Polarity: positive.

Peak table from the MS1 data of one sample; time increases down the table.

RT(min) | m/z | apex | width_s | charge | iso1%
15.25 | 544.495 | 1.6e1 | 4 | - | -
15.25 | 185.982 | 1.2e1 | 5 | - | -
15.26 | 618.591 | 3.6e1 | 9 | - | -
15.26 | 638.636 | 3.4e1 | 4 | - | -
15.26 | 453.790 | 3.1e1 | 5 | - | -
15.26 | 500.502 | 1.3e1 | 7 | - | -
15.27 | 592.582 | 4.3e1 | 13 | - | -
15.27 | 604.583 | 4.2e1 | 7 | - | -
15.27 | 558.511 | 1.7e1 | 4 | - | -
15.27 | 111.851 | 1.5e1 | 5 | - | -
15.28 | 579.564 | 2.5e1 | 11 | - | -
15.28 | 581.575 | 2.3e1 | 6 | - | -
15.28 | 569.580 | 1.7e1 | 5 | - | -
15.28 | 703.658 | 1.0e1 | 3 | - | -
15.28 | 291.894 | 1.0e1 | 5 | - | -
15.29 | 110.018 | 2.8e1 | 25 | - | -
15.29 | 532.486 | 2.7e1 | 9 | - | -
15.29 | 100.958 | 2.6e1 | 25 | - | -
15.29 | 533.495 | 1.6e1 | 7 | - | -
15.29 | 137.967 | 1.6e1 | 3 | - | -
15.29 | 701.662 | 1.5e1 | 5 | - | -
15.29 | 111.791 | 9.6e0 | 3 | - | -
15.30 | 564.555 | 4.4e1 | 3 | - | -
15.30 | 634.618 | 4.1e1 | 7 | - | -
15.30 | 207.015 | 1.7e1 | 5 | - | -
15.30 | 215.125 | 1.4e1 | 4 | - | -
15.31 | 593.274 | 4.8e1 | 3 | - | -
15.31 | 540.541 | 3.9e1 | 6 | - | -
15.31 | 498.500 | 2.5e1 | 7 | - | -
15.31 | 549.520 | 2.1e1 | 4 | - | -
15.31 | 256.909 | 1.9e1 | 4 | - | -
15.31 | 535.507 | 1.9e1 | 5 | - | -
15.31 | 603.556 | 1.8e1 | 4 | - | -
15.31 | 584.608 | 1.8e1 | 9 | - | -
15.31 | 101.964 | 1.6e1 | 3 | - | -
15.31 | 526.533 | 3.4e1 | 10 | - | -
15.31 | 574.541 | 3.1e1 | 5 | - | -
15.31 | 560.522 | 3.0e1 | 3 | - | -
15.31 | 609.613 | 2.5e1 | 7 | - | -
15.31 | 525.511 | 2.2e1 | 4 | - | -
15.31 | 542.556 | 1.7e1 | 3 | - | -
15.31 | 529.241 | 1.6e1 | 4 | - | -
15.32 | 676.674 | 2.5e1 | 7 | 1 | 48
15.32 | 647.629 | 2.0e1 | 4 | - | -
15.32 | 633.629 | 1.6e1 | 5 | - | -
15.32 | 716.198 | 1.0e1 | 11 | - | -
15.33 | 510.501 | 4.6e1 | 11 | - | -
15.33 | 576.545 | 4.1e1 | 3 | - | -
15.33 | 572.520 | 2.3e1 | 6 | - | -
15.33 | 492.446 | 2.0e1 | 8 | - | -
15.33 | 967.546 | 1.4e1 | 5 | - | -
15.33 | 454.448 | 1.2e1 | 6 | - | -
15.34 | 610.633 | 3.7e1 | 4 | - | -
15.34 | 680.684 | 2.4e1 | 3 | - | -
15.34 | 927.234 | 2.1e1 | 5 | - | -
15.34 | 715.185 | 2.0e1 | 5 | - | -
15.34 | 441.307 | 1.5e1 | 4 | - | -
15.34 | 629.589 | 1.2e1 | 4 | - | -
15.34 | 478.432 | 1.2e1 | 4 | - | -
15.34 | 559.527 | 1.1e1 | 6 | - | -
15.35 | 138.980 | 2.9e1 | 6 | - | -
15.35 | 549.510 | 2.5e1 | 3 | - | -
15.35 | 605.568 | 2.3e1 | 4 | - | -
15.35 | 450.380 | 1.9e1 | 10 | - | -
15.35 | 673.641 | 1.4e1 | 8 | - | -
15.35 | 656.617 | 1.3e1 | 4 | - | -
15.36 | 422.348 | 2.4e1 | 8 | - | -
15.36 | 619.590 | 2.1e1 | 4 | - | -
15.36 | 708.731 | 1.2e1 | 5 | - | -
15.36 | 515.356 | 3.0e1 | 22 | - | -
15.36 | 539.532 | 2.9e1 | 8 | - | -
15.36 | 551.536 | 2.5e1 | 3 | - | -
15.36 | 229.139 | 1.5e1 | 4 | - | -
15.36 | 570.602 | 1.5e1 | 3 | - | -
15.37 | 534.502 | 5.0e1 | 9 | - | -
15.37 | 165.988 | 3.7e1 | 4 | - | -
15.37 | 603.567 | 2.4e1 | 7 | - | -
15.37 | 700.670 | 1.8e1 | 3 | - | -
15.37 | 215.122 | 1.6e1 | 6 | - | -
15.37 | 529.250 | 1.5e1 | 4 | - | -
15.37 | 494.818 | 1.4e1 | 5 | - | -
15.38 | 608.606 | 5.3e1 | 15 | - | -
15.38 | 536.514 | 5.2e1 | 9 | - | -
15.38 | 165.991 | 5.2e1 | 35 | - | -
15.38 | 650.645 | 3.8e1 | 8 | - | -
15.38 | 569.574 | 2.1e1 | 4 | - | -
15.38 | 668.615 | 1.8e1 | 4 | - | -
15.38 | 102.508 | 1.2e1 | 15 | - | -
15.38 | 455.292 | 1.1e1 | 5 | - | -
15.38 | 109.516 | 9.1e0 | 4 | - | -
15.39 | 114.014 | 2.8e1 | 16 | - | -
15.39 | 494.467 | 2.7e1 | 2 | - | -
15.39 | 545.370 | 1.0e1 | 3 | - | -
15.40 | 522.500 | 5.2e1 | 31 | - | -
15.40 | 313.266 | 2.9e1 | 6 | - | -
15.40 | 549.520 | 2.3e1 | 9 | - | -
15.40 | 113.965 | 2.1e1 | 10 | - | -
15.40 | 544.484 | 1.9e1 | 7 | - | -
15.40 | 514.534 | 1.9e1 | 4 | - | -
15.40 | 629.582 | 1.5e1 | 3 | - | -
